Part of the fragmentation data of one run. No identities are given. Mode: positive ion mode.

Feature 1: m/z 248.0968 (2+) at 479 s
(85.0292, 4) / (86.0325, 3) / (86.0607, 3) /
(90.0557, 14) / (91.0589, 6) / (97.0291, 2) /
(98.0322, 3) / (111.0554, 3) / (112.0596, 3) /
(115.0391, 2) / (116.0427, 2) / (157.0610, 4) /
(158.0646, 10) / (164.0709, 13) / (194.0813, 5) /
(212.0919, 5) / (230.1034, 7) / (248.0954, 100)

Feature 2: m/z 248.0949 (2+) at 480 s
(85.0293, 4) / (86.0323, 2) / (86.0608, 3) /
(90.0558, 13) / (91.0592, 5) / (97.0291, 4) /
(98.0324, 4) / (111.0557, 3) / (112.0592, 4) /
(116.0428, 3) / (152.0708, 2) / (157.0611, 3) /
(158.0646, 10) / (164.0707, 15) / (194.0817, 7) /
(212.0918, 6) / (230.1031, 9) / (248.0952, 100)

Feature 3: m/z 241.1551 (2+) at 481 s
(58.0660, 14) / (70.0660, 3) / (84.0815, 6) /
(128.1072, 1) / (196.0968, 1) / (224.0918, 2) /
(241.1547, 100)

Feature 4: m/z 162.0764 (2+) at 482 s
(56.0504, 27) / (74.0610, 4) / (84.0451, 100) /
(98.0606, 16) / (99.0445, 4) / (102.0554, 10) /
(116.0710, 81) / (126.0552, 30) / (130.0501, 49) /
(144.0657, 41) / (145.0497, 14) / (162.0763, 27)

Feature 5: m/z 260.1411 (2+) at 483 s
(58.9959, 8) / (60.0816, 11) / (79.0551, 13) /
(81.0705, 14) / (85.0291, 51) / (88.0398, 6) /
(91.0546, 14) / (93.0706, 14) / (105.0008, 8) /
(144.1019, 7) / (160.5960, 8) / (162.1121, 11) /
(169.6020, 23) / (190.6254, 100) / (246.1334, 9) /
(278.1125, 8) / (300.1803, 4) / (354.2277, 18)

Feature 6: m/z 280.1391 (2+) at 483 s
(55.0552, 4) / (72.0816, 10) / (84.0815, 11) /
(87.0322, 4) / (112.0397, 3) / (118.0866, 9) /
(130.0864, 15) / (216.1232, 19) / (234.1337, 9) /
(244.1181, 31) / (262.1287, 100) / (280.1397, 15)

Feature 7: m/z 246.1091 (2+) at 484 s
(73.0292, 5) / (114.0666, 100) / (246.1089, 54)

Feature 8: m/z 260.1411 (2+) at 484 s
(60.0818, 13) / (79.0549, 14) / (81.0707, 13) /
(85.0292, 48) / (91.0550, 11) / (93.0706, 13) /
(105.0011, 11) / (105.0707, 9) / (160.5954, 14) /
(162.1130, 14) / (162.5941, 8) / (167.6055, 9) /
(169.6019, 29) / (181.6204, 12) / (190.6253, 100) /
(246.1340, 10) / (278.1132, 12) / (354.2280, 26)

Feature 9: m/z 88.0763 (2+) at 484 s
(70.0659, 29) / (88.0763, 100)

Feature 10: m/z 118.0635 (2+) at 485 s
(58.0660, 100) / (59.0738, 87)

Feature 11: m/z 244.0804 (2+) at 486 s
(70.0659, 1) / (78.6668, 1) / (78.7514, 1) /
(82.2043, 1) / (82.2112, 1) / (84.0452, 2) /
(97.0292, 1) / (112.0398, 1) / (116.0710, 2) /
(132.6898, 1) / (143.0578, 1) / (154.0480, 4) /
(196.0968, 1) / (198.1116, 4) / (226.0688, 1) /
(226.1187, 3) / (227.1027, 3) / (244.0794, 100)

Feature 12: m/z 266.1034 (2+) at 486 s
(56.0504, 4) / (84.0451, 49) / (91.0549, 69) /
(102.0555, 16) / (110.0718, 6) / (130.0501, 100) /
(148.0606, 47) / (220.0981, 6) / (221.1035, 6) /
(248.1139, 5) / (249.0988, 15)

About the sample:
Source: Homo sapiens
Mass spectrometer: Thermo Q Exactive HF hybrid Orbitrap
Sample: clinical group: peanut allergic; time: infancy; material: feces; chromatography: HILIC; SeQuant ZIC-pHILIC (150 x 2.1 mm,5um); allergic infant: Allergic infant
Dataset: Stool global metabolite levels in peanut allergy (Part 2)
